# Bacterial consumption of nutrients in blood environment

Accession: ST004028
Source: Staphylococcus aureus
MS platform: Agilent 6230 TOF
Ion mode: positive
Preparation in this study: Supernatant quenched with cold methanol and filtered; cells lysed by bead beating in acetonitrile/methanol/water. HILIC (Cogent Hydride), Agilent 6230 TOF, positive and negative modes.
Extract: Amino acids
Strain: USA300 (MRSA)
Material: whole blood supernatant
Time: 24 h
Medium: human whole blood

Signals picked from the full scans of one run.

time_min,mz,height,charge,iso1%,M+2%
5.21,177.077,3.8e5,1,8,-
5.21,243.220,2.4e5,1,15,-
5.21,362.170,1.2e5,-,-,-
5.21,154.060,9.8e4,-,-,-
5.21,243.157,8.8e4,1,20,-
5.21,172.117,7.5e4,-,-,-
5.21,289.052,7.2e4,-,-,-
5.21,267.122,7.1e4,-,-,-
5.21,130.098,7.1e4,-,-,-
5.21,317.099,6.7e4,-,-,-
5.21,265.085,6.1e4,-,-,-
5.21,199.126,5.5e4,-,-,-
5.21,214.134,5.2e4,-,-,-
5.21,402.116,3.7e4,-,-,-
5.23,187.158,1.3e6,1,11,-
5.23,165.139,9.1e4,-,-,-
5.23,224.178,4.8e4,-,-,-
5.23,229.141,4.2e4,-,-,-
5.25,74.096,9.2e6,1,5,-
5.25,115.123,5.8e5,-,-,-
5.25,116.119,4.6e4,-,-,-
5.25,183.164,3.9e4,-,-,-
5.26,150.129,2.1e5,-,-,-
5.26,218.082,5.0e4,-,-,-
5.30,102.128,2.2e5,1,7,-
5.31,122.092,7.7e5,1,8,-
5.31,128.108,3.8e4,-,-,-
5.40,146.071,1.9e5,-,-,-
5.41,838.838,4.9e4,-,-,-
5.45,498.905,7.2e4,1,10,4
5.45,566.892,6.0e4,-,-,-
5.45,634.878,5.5e4,1,12,-
5.45,702.865,5.4e4,-,-,-
5.46,770.852,4.7e4,-,-,-
5.50,362.930,9.8e4,-,-,-
5.50,199.993,7.3e4,-,-,-
5.50,906.825,4.0e4,1,17,6
5.56,430.918,8.2e4,-,-,-
5.65,546.357,3.4e5,1,31,6
5.65,614.343,9.7e4,1,30,7
5.65,294.943,9.6e4,-,-,-
5.65,566.325,6.5e4,1,32,-
5.70,226.954,2.1e5,-,-,-
5.73,544.340,1.8e5,1,29,-
5.73,612.327,4.8e4,1,34,-
5.75,158.966,1.3e5,-,-,-
5.83,542.325,1.8e5,1,30,-
5.86,610.312,5.1e4,1,31,-
5.90,654.299,1.0e5,1,29,-
5.91,518.326,9.9e5,1,27,6
5.91,586.312,2.7e5,1,29,7
5.91,496.343,8.9e4,1,28,6
5.91,722.286,5.0e4,1,32,9
5.98,60.076,4.8e4,-,-,-
6.03,546.357,3.5e5,1,30,6
6.03,614.343,9.6e4,1,31,7
6.03,566.325,6.7e4,1,33,-
6.05,524.376,3.8e4,1,30,-
6.11,190.048,1.6e5,-,-,-
6.13,544.340,2.0e5,1,30,-
6.15,612.327,5.6e4,1,33,-
6.16,90.977,3.2e5,-,-,-
6.16,149.020,9.8e4,-,-,-
6.16,173.073,5.1e4,-,-,-
6.18,173.032,1.6e5,-,-,-
6.23,132.004,2.2e5,-,-,-
6.25,542.325,2.0e5,1,29,-
6.25,610.312,5.6e4,1,33,-
6.33,104.107,4.9e6,1,8,-
6.33,518.326,1.1e6,1,27,6
6.33,586.312,3.0e5,1,29,6
6.33,654.299,1.1e5,1,30,7
6.33,496.343,9.7e4,1,27,6
6.33,722.285,5.7e4,1,30,-
6.40,60.074,4.9e4,-,-,-
6.48,105.043,2.3e6,-,-,-
6.48,122.059,2.3e6,-,-,-
6.53,173.075,4.9e4,1,8,-
6.56,701.496,6.5e5,1,40,9
6.56,769.482,6.9e4,1,45,-
6.60,132.077,5.5e4,1,9,-
7.00,769.482,7.1e4,1,43,12
7.01,701.497,6.8e5,1,42,10
7.01,717.470,2.3e5,1,42,17
7.06,242.930,7.4e4,-,-,-
7.18,310.918,4.0e4,-,-,-
7.73,174.941,6.2e4,-,-,-
7.93,141.117,7.5e4,-,-,-
8.01,156.046,8.1e4,-,-,-
8.08,258.905,3.9e4,-,-,-
8.10,76.081,3.9e5,-,-,-
8.10,132.009,1.3e5,-,-,-
8.10,149.025,5.7e4,-,-,-
8.10,65.023,4.3e4,-,-,-
8.15,121.055,4.4e5,-,-,-
8.20,64.021,1.5e6,-,-,-
8.20,138.038,3.7e5,-,-,-
8.20,180.107,1.1e5,-,-,-
8.20,98.013,5.5e4,-,-,-
8.20,190.920,4.2e4,-,-,-
8.20,82.037,4.2e4,-,-,-
8.31,106.953,1.6e5,-,-,-
8.31,147.980,1.2e5,-,-,-
8.31,82.034,4.2e4,-,-,-
8.35,164.996,5.9e4,-,-,-
8.41,553.374,6.9e4,-,-,-
8.41,174.946,5.0e4,-,-,-
8.46,106.051,1.2e5,-,-,-
8.51,81.037,9.5e5,-,-,-
8.56,65.024,4.5e4,-,-,-
8.71,189.061,4.9e4,-,-,-
8.73,119.109,4.0e4,-,-,-
8.76,176.017,5.2e4,1,10,9
8.80,156.048,1.3e5,1,16,8
8.80,371.252,1.2e5,1,21,6
8.90,483.321,9.2e4,2,58,-
8.90,525.302,3.6e4,2,55,-
8.91,190.921,6.3e4,-,-,-
8.98,254.160,6.3e5,1,16,-
8.98,98.004,7.9e4,-,-,-
8.99,254.170,6.2e5,-,-,-
9.01,399.128,1.3e5,-,-,-
9.03,189.050,4.7e4,-,-,-
9.04,255.175,9.7e4,-,-,-
9.04,124.929,4.7e4,-,-,-
9.06,274.883,4.3e4,-,-,-
9.08,80.988,8.6e4,-,-,-
9.08,141.110,5.8e4,-,-,-
9.08,124.919,5.0e4,-,-,-
9.08,140.027,4.3e4,-,-,-
9.11,206.895,5.0e4,-,-,-
9.13,138.028,5.8e5,1,6,-
9.13,101.067,2.1e5,-,-,-
9.13,155.044,1.9e5,-,-,-
9.13,60.052,7.2e4,-,-,-
9.13,274.872,4.0e4,-,-,-
9.28,491.310,3.0e5,2,58,-
9.28,122.931,3.0e5,-,-,-
9.28,943.634,9.3e4,1,56,24
9.28,533.292,6.2e4,2,56,-
9.29,101.067,2.1e5,-,-,-
9.29,98.004,8.3e4,-,-,-
9.31,99.007,1.7e5,-,-,-
9.33,155.053,2.0e5,-,-,-
9.33,162.117,4.2e4,-,-,-
9.34,130.156,1.3e6,-,-,-
9.36,121.045,6.0e5,-,-,-
9.36,98.999,1.7e5,-,-,-
9.36,367.238,1.1e5,-,-,-
9.36,124.919,4.7e4,-,-,-
9.36,162.075,4.6e4,-,-,-
9.36,353.222,4.5e4,1,25,-
9.36,162.107,4.1e4,-,-,-
9.38,189.058,4.9e4,-,-,-
9.39,131.158,1.3e5,-,-,-
9.39,399.121,1.3e5,-,-,-
9.41,79.994,3.3e6,-,-,-
9.41,97.009,2.2e6,1,4,-
9.41,235.130,4.9e4,-,-,-
9.43,81.991,2.5e5,-,-,-
9.43,273.086,1.5e5,1,14,9
9.43,140.035,4.7e4,-,-,-
9.44,97.001,2.3e6,-,-,-
9.44,81.984,2.6e5,-,-,-
9.44,273.074,1.5e5,-,-,-
9.44,255.163,9.2e4,-,-,-
9.44,80.989,9.1e4,-,-,-
9.44,235.118,5.1e4,-,-,-
9.44,140.027,4.9e4,-,-,-
9.46,138.037,6.0e5,-,-,-
9.46,121.019,4.1e5,-,-,-
9.48,80.996,9.1e4,-,-,-
9.49,79.986,3.4e6,-,-,-
9.49,138.028,6.2e5,1,6,-
9.49,254.160,6.0e5,-,-,-
9.49,121.011,4.2e5,-,-,-
9.49,155.044,2.0e5,-,-,-
9.49,189.050,4.8e4,-,-,-
9.49,123.010,3.6e4,-,-,-
9.54,74.093,4.4e6,-,-,-
9.54,115.119,1.1e5,-,-,-
9.54,132.135,6.3e4,-,-,-
9.59,75.096,2.1e5,-,-,-
9.59,171.183,3.8e4,-,-,-
9.61,139.042,3.7e4,-,-,-
9.64,118.089,4.5e4,-,-,-
9.94,241.039,2.0e5,1,9,10
10.36,241.037,3.8e5,1,9,10
10.61,171.190,4.7e4,-,-,-
10.64,273.082,1.5e5,1,14,9
10.64,235.126,8.8e4,1,15,-
10.64,257.108,8.0e4,1,12,-
10.73,74.099,5.3e6,1,5,-
10.76,189.057,4.0e4,-,-,-
10.78,255.055,5.2e4,1,11,-
10.99,102.129,1.6e5,-,-,-
11.08,258.116,5.0e4,-,-,-
11.09,207.211,1.1e5,1,12,-
11.11,104.109,1.8e7,1,8,-
11.11,243.188,5.4e4,-,-,-
